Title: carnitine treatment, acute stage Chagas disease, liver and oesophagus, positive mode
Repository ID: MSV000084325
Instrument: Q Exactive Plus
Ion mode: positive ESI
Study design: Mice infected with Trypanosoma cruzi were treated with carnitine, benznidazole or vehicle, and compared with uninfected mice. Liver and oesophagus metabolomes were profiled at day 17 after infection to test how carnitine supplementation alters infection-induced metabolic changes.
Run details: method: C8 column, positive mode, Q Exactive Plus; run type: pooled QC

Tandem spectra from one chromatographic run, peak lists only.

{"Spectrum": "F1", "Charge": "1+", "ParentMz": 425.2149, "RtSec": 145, "peak_list": [[69.0703, 85], [70.0289, 47], [193.8468, 51], [425.2095, 999]]}

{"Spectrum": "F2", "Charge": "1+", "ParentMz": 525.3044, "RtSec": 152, "peak_list": [[65.9668, 19], [69.0704, 21], [81.0703, 21], [86.0971, 21], [140.0681, 27], [341.3064, 24], [525.3027, 999]]}

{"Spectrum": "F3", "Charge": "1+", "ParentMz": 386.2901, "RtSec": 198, "peak_list": [[81.0703, 30], [137.0080, 42], [153.0033, 198], [155.0187, 230], [156.9977, 33], [171.0137, 999], [172.0135, 107], [178.0345, 47], [184.0726, 30], [194.0297, 119], [249.1335, 28], [251.1489, 81], [267.1437, 151], [274.1648, 31], [290.1595, 34], [345.2640, 41], [363.2739, 218], [364.2758, 86]]}

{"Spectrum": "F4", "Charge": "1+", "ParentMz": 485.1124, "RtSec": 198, "peak_list": [[62.8968, 7], [89.0600, 9], [373.2920, 7], [485.1116, 999]]}

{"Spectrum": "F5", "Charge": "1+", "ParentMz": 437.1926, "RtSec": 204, "peak_list": [[57.0705, 69], [69.0706, 39], [70.9236, 103], [71.0861, 76], [76.8864, 37], [81.0704, 93], [89.0606, 77], [113.0922, 45], [117.9857, 49], [155.0712, 44], [169.9782, 45], [173.8524, 46], [183.1399, 47], [193.0140, 56], [199.2318, 39], [437.1911, 999]]}

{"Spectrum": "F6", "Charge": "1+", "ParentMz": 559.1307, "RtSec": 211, "peak_list": [[71.0936, 12], [73.0476, 11], [91.0577, 38], [99.0986, 6], [225.0415, 10], [225.0613, 10], [227.0406, 10], [357.0641, 9], [358.0670, 10], [359.0661, 11], [372.3693, 8], [374.0985, 9], [499.8147, 6], [559.1298, 999]]}

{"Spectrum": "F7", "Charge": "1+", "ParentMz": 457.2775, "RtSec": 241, "peak_list": [[57.0450, 42], [57.0705, 51], [98.9048, 43], [123.0632, 45], [184.8887, 95], [229.8815, 41], [457.2775, 999]]}

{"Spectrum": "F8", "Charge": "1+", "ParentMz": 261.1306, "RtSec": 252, "peak_list": [[57.0705, 20], [58.0658, 26], [70.0654, 16], [80.9482, 15], [95.0858, 13], [109.0760, 14], [110.0713, 24], [111.0915, 14], [112.0868, 20], [122.0708, 18], [124.0866, 23], [136.0864, 17], [138.1021, 14], [149.0239, 19], [151.0971, 16], [151.1408, 12], [175.0971, 13], [228.8131, 17], [241.1541, 15], [249.1678, 14], [259.1698, 27], [261.1300, 999]]}

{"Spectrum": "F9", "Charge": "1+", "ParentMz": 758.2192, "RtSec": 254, "peak_list": [[73.0473, 528], [91.0578, 877], [114.0736, 270], [149.0450, 222], [167.0551, 374], [184.0730, 65], [221.0832, 58], [225.0425, 352], [239.0945, 213], [266.9968, 75], [281.0507, 206], [283.0303, 87], [299.0610, 999], [344.9740, 199], [345.4134, 57], [355.0681, 105], [359.0269, 257], [415.0353, 127], [429.0877, 265], [430.0909, 58], [503.1040, 108], [684.4644, 55]]}

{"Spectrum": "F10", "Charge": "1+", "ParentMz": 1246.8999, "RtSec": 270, "peak_list": [[148.1008, 9], [229.0017, 16], [418.2300, 10], [516.1333, 9], [519.3947, 10], [519.8544, 9], [1078.0950, 11], [1246.8972, 999]]}

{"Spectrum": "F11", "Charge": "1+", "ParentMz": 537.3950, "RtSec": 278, "peak_list": [[52.9029, 46], [57.0708, 68], [79.0548, 44], [127.8988, 49], [183.9909, 62], [281.2946, 397], [282.2775, 821], [283.2796, 89], [299.3052, 187], [537.3981, 999]]}

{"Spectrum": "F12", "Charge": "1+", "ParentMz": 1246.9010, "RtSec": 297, "peak_list": [[153.8659, 6], [223.8478, 8], [229.0020, 10], [507.1883, 7], [517.3898, 9], [518.3975, 12], [519.3913, 9], [586.7947, 7], [794.6003, 7], [1246.8978, 999]]}

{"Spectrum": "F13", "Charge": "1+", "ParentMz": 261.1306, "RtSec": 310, "peak_list": [[50.9182, 16], [57.0706, 30], [58.0658, 39], [83.0611, 18], [95.0865, 21], [97.0764, 29], [98.0717, 23], [107.0604, 21], [109.0761, 37], [110.0715, 32], [111.0421, 17], [112.0872, 30], [134.0707, 15], [136.9806, 17], [138.1026, 23], [149.0234, 25], [175.0984, 20], [218.1026, 17], [243.1346, 23], [244.1198, 21], [259.1701, 30], [261.1305, 999]]}

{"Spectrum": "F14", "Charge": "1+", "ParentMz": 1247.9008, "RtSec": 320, "peak_list": [[1245.8978, 605], [1247.8979, 999]]}

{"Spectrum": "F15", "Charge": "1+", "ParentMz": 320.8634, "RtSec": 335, "peak_list": [[58.0658, 27], [64.9780, 37], [90.9768, 58], [91.0546, 43], [184.8887, 999], [185.8888, 115], [213.1129, 53], [252.8759, 307], [253.8765, 32], [273.9762, 29], [278.1389, 33], [319.0569, 28], [319.1369, 22], [319.1656, 497], [319.2251, 38]]}

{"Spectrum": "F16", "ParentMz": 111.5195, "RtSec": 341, "peak_list": [[70.0293, 37], [70.9417, 21], [77.9992, 40], [78.9992, 67], [87.0044, 284], [88.0046, 999], [89.0023, 475], [96.0092, 40], [97.0098, 508], [98.0074, 180], [100.0141, 22], [106.0148, 22]]}

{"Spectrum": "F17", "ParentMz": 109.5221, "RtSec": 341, "peak_list": [[77.9993, 84], [78.9993, 51], [86.0066, 47], [87.0044, 681], [88.0046, 999], [96.0096, 86], [97.0098, 526]]}

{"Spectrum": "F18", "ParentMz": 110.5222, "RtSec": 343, "peak_list": [[77.9991, 115], [86.0066, 47], [87.0044, 999], [88.0046, 776], [89.0023, 224], [96.0094, 106], [97.0098, 429], [98.0075, 161], [98.0138, 40], [99.0136, 25], [100.0113, 22]]}

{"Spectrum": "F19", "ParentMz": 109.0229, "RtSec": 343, "peak_list": [[72.9372, 23], [77.9992, 162], [85.0072, 46], [86.0066, 64], [87.0044, 999], [88.0046, 238], [96.0097, 123], [97.0098, 125], [98.0138, 27]]}

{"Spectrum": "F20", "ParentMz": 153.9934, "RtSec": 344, "peak_list": [[70.9423, 58], [71.9408, 115], [72.9376, 802], [88.0046, 430], [89.0023, 252], [90.0010, 45], [90.9481, 112], [97.0098, 225], [98.0075, 136], [100.0146, 57], [101.0113, 33], [111.0202, 196], [111.9685, 82], [112.0179, 136], [112.9668, 96], [113.9637, 999], [115.9641, 153], [117.9598, 71], [131.9742, 191], [133.9743, 65], [135.9702, 60], [138.9797, 33]]}

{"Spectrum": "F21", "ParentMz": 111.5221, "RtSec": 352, "peak_list": [[70.0293, 28], [72.9377, 33], [77.9992, 145], [87.0044, 999], [88.0046, 354], [89.0023, 157], [90.9481, 25], [96.0096, 141], [97.0098, 192], [98.0077, 79]]}

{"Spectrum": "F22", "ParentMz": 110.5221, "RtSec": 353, "peak_list": [[72.9377, 29], [77.9992, 117], [86.0068, 62], [87.0044, 999], [88.0046, 311], [89.0024, 112], [96.0097, 121], [97.0099, 161], [98.0076, 67], [99.0138, 20]]}

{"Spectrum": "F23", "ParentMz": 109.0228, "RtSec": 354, "peak_list": [[72.9375, 30], [77.9992, 142], [86.0067, 55], [87.0044, 999], [88.0046, 119], [96.0096, 120], [97.0098, 63], [99.0136, 23]]}

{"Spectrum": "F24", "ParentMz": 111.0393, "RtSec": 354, "peak_list": [[72.9377, 30], [77.9992, 131], [86.0067, 24], [87.0044, 999], [88.0046, 319], [89.0023, 132], [90.9480, 34], [96.0096, 127], [97.0098, 160], [98.0076, 55], [99.0135, 28]]}

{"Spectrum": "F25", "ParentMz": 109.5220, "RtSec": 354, "peak_list": [[72.9376, 36], [77.9992, 112], [86.0068, 54], [87.0044, 999], [88.0046, 230], [96.0096, 126], [97.0098, 126], [99.0137, 21]]}

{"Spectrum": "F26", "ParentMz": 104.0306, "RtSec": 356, "peak_list": [[56.9655, 999], [58.0659, 25], [60.9583, 85], [70.0132, 131], [71.0386, 60], [79.0183, 429], [81.0147, 67], [88.0235, 163]]}

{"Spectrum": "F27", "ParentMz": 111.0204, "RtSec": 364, "peak_list": [[72.9376, 22], [77.9992, 114], [86.0068, 23], [87.0044, 999], [88.0045, 67], [89.0024, 33], [96.0096, 115], [97.0096, 31], [98.0074, 22]]}

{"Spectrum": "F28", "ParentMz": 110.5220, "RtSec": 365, "peak_list": [[72.9375, 34], [77.9992, 140], [86.0068, 49], [87.0044, 999], [88.0044, 80], [89.0023, 28], [90.9480, 22], [96.0095, 128], [97.0098, 41]]}

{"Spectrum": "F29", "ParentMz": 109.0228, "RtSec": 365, "peak_list": [[72.9376, 33], [77.9992, 127], [86.0067, 56], [87.0044, 999], [96.0096, 121]]}

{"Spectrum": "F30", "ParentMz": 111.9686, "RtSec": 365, "peak_list": [[70.0293, 31], [72.9376, 112], [77.9992, 113], [87.0044, 999], [88.0045, 117], [89.0023, 39], [90.9480, 34], [96.0095, 130], [97.0098, 53], [98.0075, 34]]}

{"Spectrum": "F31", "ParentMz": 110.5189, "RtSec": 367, "peak_list": [[72.9376, 27], [77.9992, 123], [86.0067, 52], [87.0044, 999], [88.0045, 62], [96.0096, 126], [97.0097, 25]]}

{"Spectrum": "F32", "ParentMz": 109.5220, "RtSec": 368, "peak_list": [[72.9376, 33], [77.9992, 114], [86.0068, 56], [87.0044, 999], [88.0045, 54], [96.0096, 133], [97.0097, 33]]}

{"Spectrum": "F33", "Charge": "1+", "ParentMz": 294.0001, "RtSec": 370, "peak_list": [[55.9350, 47], [58.0658, 71], [72.9376, 47], [84.9600, 100], [95.0857, 23], [113.9638, 62], [115.9637, 36], [206.9804, 57], [207.9829, 368], [208.9836, 851], [216.8909, 43], [224.9792, 69], [244.8846, 21], [250.9706, 93], [251.9722, 412], [252.9731, 999], [253.8801, 20], [269.0560, 20], [270.9836, 39], [271.8437, 33], [272.8800, 47], [293.9995, 36]]}

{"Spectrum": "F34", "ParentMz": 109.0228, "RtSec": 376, "peak_list": [[72.9375, 27], [77.9992, 117], [86.0067, 55], [87.0044, 999], [88.0046, 45], [96.0096, 117]]}

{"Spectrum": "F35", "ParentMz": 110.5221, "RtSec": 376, "peak_list": [[72.9375, 30], [77.9992, 137], [86.0068, 55], [87.0044, 999], [88.0046, 106], [89.0024, 38], [96.0096, 121], [97.0097, 52], [98.0076, 25]]}

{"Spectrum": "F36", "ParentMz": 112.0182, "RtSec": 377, "peak_list": [[70.0292, 53], [72.9377, 239], [77.9993, 95], [87.0044, 999], [88.0046, 240], [89.0023, 85], [90.9480, 60], [96.0094, 146], [97.0098, 146], [98.0076, 51]]}

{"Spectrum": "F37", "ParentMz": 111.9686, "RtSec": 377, "peak_list": [[70.0293, 37], [72.9376, 113], [77.9992, 125], [87.0044, 999], [88.0046, 188], [89.0023, 67], [90.9481, 46], [96.0095, 135], [97.0098, 108], [98.0074, 35], [99.0138, 21]]}

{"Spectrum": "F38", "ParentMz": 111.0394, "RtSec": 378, "peak_list": [[72.9377, 32], [77.9992, 118], [86.0066, 22], [87.0044, 999], [88.0045, 135], [89.0022, 52], [96.0096, 148], [97.0099, 55], [98.0078, 27]]}

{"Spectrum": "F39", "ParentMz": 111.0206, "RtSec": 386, "peak_list": [[70.0294, 25], [72.9375, 32], [77.9992, 118], [86.0068, 22], [87.0044, 999], [88.0046, 216], [89.0023, 79], [96.0095, 131], [97.0098, 110], [98.0074, 40]]}

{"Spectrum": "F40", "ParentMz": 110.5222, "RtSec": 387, "peak_list": [[70.9423, 21], [72.9377, 25], [77.9992, 91], [86.0068, 53], [87.0044, 999], [88.0046, 225], [89.0023, 94], [96.0096, 115], [97.0098, 116], [98.0075, 43]]}

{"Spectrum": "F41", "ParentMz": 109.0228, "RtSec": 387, "peak_list": [[72.9376, 25], [77.9992, 118], [86.0067, 57], [87.0044, 999], [88.0046, 85], [96.0096, 118], [97.0099, 40]]}

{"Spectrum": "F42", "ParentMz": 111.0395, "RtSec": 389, "peak_list": [[70.0293, 55], [70.9423, 25], [72.9376, 32], [77.9992, 110], [86.0068, 25], [87.0044, 999], [88.0046, 287], [89.0023, 121], [96.0095, 141], [97.0098, 150], [98.0074, 55]]}

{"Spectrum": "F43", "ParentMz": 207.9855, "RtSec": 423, "peak_list": [[56.9655, 34], [67.0549, 29], [69.0704, 32], [79.0547, 27], [81.0704, 45], [84.9601, 125], [91.0546, 26], [93.0703, 37], [95.0858, 49], [107.0854, 32], [149.0594, 25], [156.9743, 69], [158.9892, 32], [163.0180, 25], [174.9848, 496], [176.9804, 98], [184.9691, 999], [185.9278, 44], [185.9695, 45], [186.9647, 125], [203.9379, 81], [207.9847, 63]]}
